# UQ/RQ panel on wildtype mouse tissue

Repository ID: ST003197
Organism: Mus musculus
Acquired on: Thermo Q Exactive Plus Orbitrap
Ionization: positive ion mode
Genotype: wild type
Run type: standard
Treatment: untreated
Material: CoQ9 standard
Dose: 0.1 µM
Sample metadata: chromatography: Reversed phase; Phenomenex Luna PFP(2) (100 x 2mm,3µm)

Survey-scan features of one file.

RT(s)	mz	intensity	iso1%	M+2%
247	780.2	1.8e4	-	-
247	605.5	1.4e4	-	-
247	688.5	4.0e4	-	-
247	928.7	2.6e4	-	-
247	881.3	2.3e4	-	-
247	833.6	1.5e4	-	-
247	865.7	1.2e4	-	-
247	892.7	1.2e4	-	-
248	610.5	2.1e4	45	-
248	652.5	1.7e4	-	-
248	617.5	1.5e4	-	-
248	612.5	4.1e4	36	-
248	607.0	1.9e4	18	-
248	613.5	1.4e4	-	-
249	614.5	4.1e4	61	-
249	752.5	3.6e4	-	-
249	838.6	3.4e4	-	-
249	897.7	2.8e4	-	-
249	832.6	2.6e4	52	-
249	746.6	2.0e4	-	-
249	721.5	1.9e4	-	-
249	608.5	1.9e4	34	-
249	696.5	1.7e4	-	-
249	737.6	1.7e4	-	-
249	805.6	1.2e4	-	-
249	618.4	1.2e4	-	-
249	670.4	9.7e3	-	-
250	635.5	4.3e4	58	-
250	658.5	4.2e4	55	-
250	602.5	4.1e4	-	-
250	671.5	3.6e4	-	-
250	990.7	3.4e4	85	-
250	774.6	3.3e4	-	-
250	723.0	3.1e4	-	-
250	616.5	3.0e4	-	-
250	906.6	3.0e4	57	-
250	620.0	3.0e4	-	-
250	665.0	2.9e4	19	-
250	878.5	2.8e4	45	-
250	773.5	2.7e4	-	-
